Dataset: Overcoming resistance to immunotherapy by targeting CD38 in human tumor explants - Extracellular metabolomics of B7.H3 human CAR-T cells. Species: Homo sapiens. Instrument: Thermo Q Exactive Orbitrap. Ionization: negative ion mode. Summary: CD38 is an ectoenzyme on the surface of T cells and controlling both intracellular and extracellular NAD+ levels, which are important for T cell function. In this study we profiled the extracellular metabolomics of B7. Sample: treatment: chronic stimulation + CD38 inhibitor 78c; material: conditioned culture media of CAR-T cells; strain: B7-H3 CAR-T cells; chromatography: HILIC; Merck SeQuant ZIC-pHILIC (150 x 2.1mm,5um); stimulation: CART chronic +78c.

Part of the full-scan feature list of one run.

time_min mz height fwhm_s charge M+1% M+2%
13.75 145.014 1.8e5 15 - - -
13.77 127.003 1.0e6 13 - - -
13.77 328.925 2.4e5 97 - - -
13.77 187.021 1.6e5 12 - - -
13.78 195.905 3.8e5 47 - - -
13.78 292.891 3.5e5 20 - - -
13.78 94.993 2.6e5 13 - - -
13.78 123.902 1.7e5 144 - - -
13.82 272.883 5.8e5 19 - - -
13.82 286.911 2.2e5 16 - - -
13.82 411.089 1.5e5 44 - - -
13.82 273.882 1.5e5 18 - - -
13.84 406.902 3.4e5 19 1 22 -
13.84 341.191 2.5e5 9 1 13 -
13.84 467.140 1.7e5 23 1 27 -
13.86 116.928 5.9e5 36 - - -
13.86 235.953 3.1e5 42 - - -
13.86 313.930 2.6e5 45 - - -
13.88 301.050 3.1e5 10 - - -
13.90 235.078 7.3e5 12 - - -
13.92 96.977 6.4e5 21 - - -
13.94 128.035 1.5e6 19 - - -
13.94 277.144 1.5e5 122 - - -
13.96 76.970 1.2e6 27 - - -
13.96 178.059 1.2e6 35 - - -
13.96 173.095 6.0e5 13 - - -
13.96 293.062 2.7e5 17 - - -
13.96 373.066 2.4e5 35 - - -
13.96 164.056 2.2e5 41 - - -
13.96 587.273 1.8e5 10 - - -
13.96 485.025 1.8e5 32 - - -
13.98 101.024 1.6e6 25 - - -
13.98 96.977 6.6e5 20 - - -
13.98 761.388 2.3e5 22 - - -
14.00 126.056 3.7e5 100 - - -
14.00 173.116 2.8e5 18 - - -
14.00 131.076 1.5e5 9 - - -
14.02 565.292 9.0e5 23 1 25 -
14.02 154.062 3.7e5 34 - - -
14.02 239.140 2.5e5 198 - - -
